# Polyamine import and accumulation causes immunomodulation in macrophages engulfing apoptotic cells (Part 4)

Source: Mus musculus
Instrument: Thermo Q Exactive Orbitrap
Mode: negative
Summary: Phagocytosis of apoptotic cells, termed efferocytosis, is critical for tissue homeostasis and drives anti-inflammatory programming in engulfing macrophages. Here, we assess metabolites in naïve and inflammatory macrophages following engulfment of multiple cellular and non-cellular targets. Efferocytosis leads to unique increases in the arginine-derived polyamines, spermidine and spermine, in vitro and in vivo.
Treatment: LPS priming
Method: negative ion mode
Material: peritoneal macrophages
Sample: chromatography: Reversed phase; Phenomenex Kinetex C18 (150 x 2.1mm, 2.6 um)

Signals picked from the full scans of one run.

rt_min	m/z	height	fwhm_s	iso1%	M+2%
0.56	329.950	1.1e5	2	-	-
0.56	152.985	6.9e4	3	-	-
0.56	123.042	6.3e4	4	-	-
0.56	874.833	6.1e4	3	-	-
0.56	536.894	5.3e4	3	-	-
0.56	330.094	4.8e4	3	-	-
0.56	327.014	4.6e4	3	-	-
0.56	157.988	4.4e4	3	-	-
0.56	247.093	4.2e4	4	-	-
0.56	118.013	4.0e4	2	-	-
0.56	314.896	3.9e4	4	-	-
0.56	161.045	3.8e4	4	-	-
0.56	487.906	3.7e4	2	-	-
0.56	171.831	3.3e4	4	-	-
0.56	160.024	1.2e5	3	-	-
0.56	776.856	1.1e5	4	-	-
0.56	112.936	1.1e5	2	-	-
0.56	856.860	1.0e5	3	-	-
0.56	164.020	9.5e4	4	-	-
0.56	130.956	9.0e4	6	-	-
0.56	368.843	8.1e4	5	-	-
0.56	448.973	6.3e4	4	-	-
0.56	304.846	5.7e4	4	-	-
0.56	537.814	5.1e4	3	-	-
0.56	72.771	4.9e4	3	-	-
0.56	760.723	4.9e4	3	-	-
0.56	442.016	4.6e4	4	-	-
0.56	680.875	4.2e4	2	-	-
0.56	525.903	4.1e4	3	-	-
0.56	236.909	4.0e4	3	-	-
0.56	477.835	4.0e4	3	-	-
0.56	168.040	4.0e4	4	-	-
0.56	326.829	3.8e4	2	-	-
0.56	144.968	3.8e4	3	-	-
0.56	662.747	3.7e4	2	-	-
0.57	216.918	7.3e4	3	-	-
0.57	378.938	6.3e4	2	-	-
0.57	818.913	5.9e4	4	-	-
0.57	122.972	5.4e4	2	-	-
0.57	103.002	3.9e4	3	-	-
